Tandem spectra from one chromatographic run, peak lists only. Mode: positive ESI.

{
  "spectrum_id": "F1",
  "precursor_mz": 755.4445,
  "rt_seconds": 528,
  "mz_values": [337.104,338.109,752.609,337.151,365.136,203.163,366.341,208.169,107.967,123.120,339.113,224.159,259.177,501.337,107.085,277.216,296.226,297.242,753.521,291.188,418.254,421.252,443.316,447.315,705.626,227.212,233.075,141.108],
  "intensity_values": [1.00,0.22,0.12,0.12,0.09,0.08,0.08,0.07,0.07,0.07,0.07,0.07,0.07,0.07,0.06,0.06,0.06,0.06,0.06,0.06,0.06,0.06,0.06,0.06,0.06,0.06,0.06,0.06]
}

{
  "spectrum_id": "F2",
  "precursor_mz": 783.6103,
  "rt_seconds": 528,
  "mz_values": [365.136,781.094,781.592,780.595,366.139,782.099,173.153,115.110,337.106,117.091,367.142,233.169,471.307,780.228,772.572,780.689,772.070,203.180,231.195,289.238,505.334,429.274,467.396,270.229,359.403,779.825,251.956,299.195],
  "intensity_values": [1.00,0.86,0.57,0.56,0.23,0.22,0.20,0.17,0.14,0.13,0.08,0.08,0.06,0.05,0.05,0.05,0.05,0.04,0.04,0.04,0.04,0.04,0.04,0.04,0.04,0.04,0.04,0.04]
}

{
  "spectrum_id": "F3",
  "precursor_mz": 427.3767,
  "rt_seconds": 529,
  "mz_values": [409.346,410.349,119.088,191.179,145.098,425.292,173.101,411.355,332.200,105.072,208.132,91.053,195.177,342.321,124.121,128.118,145.133,197.101,243.175,209.146,247.244,133.102,149.130,237.160,310.866,325.264,93.071,95.053],
  "intensity_values": [1.00,0.43,0.18,0.15,0.14,0.14,0.13,0.11,0.11,0.10,0.09,0.09,0.08,0.08,0.08,0.08,0.08,0.08,0.08,0.08,0.08,0.07,0.07,0.07,0.07,0.07,0.07,0.07]
}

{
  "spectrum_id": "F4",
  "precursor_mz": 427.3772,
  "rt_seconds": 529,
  "mz_values": [409.347,410.351,173.096,425.283,269.188,121.097,407.351,411.356,217.194,163.144,149.134,184.160,152.172,392.345,135.115,231.215,233.125,303.260,412.363,137.133,119.085,277.239,286.259,127.076,211.147,238.172,425.467,91.053],
  "intensity_values": [1.00,0.26,0.11,0.09,0.08,0.07,0.06,0.05,0.05,0.05,0.04,0.04,0.04,0.04,0.04,0.04,0.04,0.03,0.03,0.03,0.03,0.03,0.03,0.03,0.03,0.03,0.03,0.03]
}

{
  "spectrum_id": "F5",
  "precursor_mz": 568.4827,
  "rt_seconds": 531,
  "mz_values": [295.190,277.179,195.102,296.192,278.181,169.081,167.107,121.068,547.437,196.105,139.116,165.131,243.187,553.435,151.113,566.397,95.092,105.068,107.085,113.061,183.099,259.171,280.204,329.213,428.781,551.411,109.106,287.131],
  "intensity_values": [1.00,0.31,0.21,0.21,0.14,0.11,0.11,0.11,0.09,0.09,0.08,0.08,0.08,0.08,0.08,0.08,0.07,0.07,0.07,0.07,0.07,0.07,0.07,0.07,0.07,0.07,0.07,0.07]
}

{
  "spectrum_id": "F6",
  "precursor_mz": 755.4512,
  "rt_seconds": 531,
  "mz_values": [337.105,338.106,339.115,122.081,501.301,353.206,592.890,751.609,117.048,163.070,231.194,323.309,613.442,721.558,163.116,382.237,120.112,233.178,365.140,426.232,504.301,121.101,185.130,189.163,266.153,269.181,296.094,346.246],
  "intensity_values": [1.00,0.22,0.13,0.10,0.10,0.09,0.09,0.09,0.09,0.09,0.09,0.09,0.09,0.09,0.08,0.08,0.08,0.08,0.08,0.08,0.08,0.08,0.08,0.08,0.08,0.08,0.08,0.08]
}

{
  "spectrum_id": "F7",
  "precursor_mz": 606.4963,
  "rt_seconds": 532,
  "mz_values": [597.955,598.454,173.152,600.433,115.111,598.964,600.930,298.743,301.214,117.091,366.134,243.175,269.720,214.159,270.219,603.464,599.451,267.156,231.197,601.434,365.138,109.100,261.112,179.149,299.257,328.780,232.183,473.869],
  "intensity_values": [1.00,0.96,0.51,0.42,0.32,0.31,0.26,0.26,0.26,0.23,0.23,0.22,0.22,0.21,0.19,0.17,0.17,0.16,0.14,0.14,0.13,0.13,0.13,0.12,0.12,0.12,0.11,0.11]
}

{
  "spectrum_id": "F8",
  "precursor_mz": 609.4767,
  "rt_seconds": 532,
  "mz_values": [606.968,606.467,423.362,607.470,598.459,115.111,173.153,607.971,231.195,424.365,600.429,597.959,598.958,269.719,444.344,601.426,601.929,301.219,273.162,241.201,289.236,117.094,311.215,545.374,309.283,425.369,445.322,153.132],
  "intensity_values": [1.00,0.64,0.55,0.50,0.30,0.25,0.21,0.20,0.16,0.13,0.13,0.10,0.10,0.09,0.08,0.08,0.08,0.07,0.07,0.07,0.07,0.07,0.06,0.06,0.06,0.06,0.06,0.05]
}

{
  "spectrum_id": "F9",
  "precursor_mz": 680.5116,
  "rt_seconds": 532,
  "mz_values": [365.135,337.104,663.452,383.141,366.140,664.455,439.199,327.079,338.107,495.266,440.209,328.077,496.271,283.265,607.385,677.610,261.110,273.165,367.144,384.148,284.267,302.201,677.456,322.252,214.156,365.203,367.239,125.062],
  "intensity_values": [1.00,0.57,0.41,0.23,0.16,0.16,0.14,0.14,0.13,0.09,0.09,0.07,0.07,0.05,0.05,0.05,0.05,0.04,0.04,0.04,0.04,0.04,0.04,0.04,0.03,0.03,0.03,0.03]
}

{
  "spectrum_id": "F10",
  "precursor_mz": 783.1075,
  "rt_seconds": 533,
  "mz_values": [780.594,781.094,365.137,781.595,173.153,366.137,115.112,337.109,231.195,367.142,175.131,471.347,371.240,117.091,233.173,174.157,780.084,272.200,247.191,772.087,233.203,234.179,368.147,157.121,779.584,116.116,289.233,243.100],
  "intensity_values": [1.00,0.81,0.72,0.56,0.17,0.12,0.09,0.07,0.06,0.06,0.05,0.05,0.05,0.05,0.05,0.04,0.04,0.04,0.03,0.03,0.03,0.03,0.03,0.03,0.03,0.03,0.03,0.02]
}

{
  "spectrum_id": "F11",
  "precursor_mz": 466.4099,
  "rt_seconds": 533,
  "mz_values": [193.122,99.044,133.102,194.123,119.086,175.111,105.071,157.100,175.156,105.035,101.058,422.357,243.938,123.078,142.081,313.264,134.102,145.097,215.108,123.043,176.116,433.765,449.373,157.119,197.132,147.114],
  "intensity_values": [1.00,0.34,0.32,0.23,0.21,0.20,0.17,0.17,0.12,0.12,0.11,0.10,0.09,0.09,0.09,0.09,0.09,0.08,0.08,0.08,0.08,0.08,0.08,0.08,0.08,0.07]
}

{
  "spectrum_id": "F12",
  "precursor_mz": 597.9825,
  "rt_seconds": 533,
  "mz_values": [173.154,115.111,298.740,231.194,317.170,243.173,233.175,356.780,141.115,117.091,269.720,595.488,175.130,251.183,295.190,289.229,405.318,301.212,412.375,214.151,241.197,596.477,299.242,303.219,385.806,272.194,307.254,123.115],
  "intensity_values": [1.00,0.50,0.44,0.39,0.32,0.28,0.25,0.23,0.22,0.22,0.21,0.19,0.19,0.18,0.17,0.17,0.16,0.15,0.15,0.14,0.14,0.14,0.13,0.13,0.13,0.13,0.13,0.12]
}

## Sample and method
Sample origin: Homo sapiens
Mass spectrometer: maXis
Material: skin swab
Project: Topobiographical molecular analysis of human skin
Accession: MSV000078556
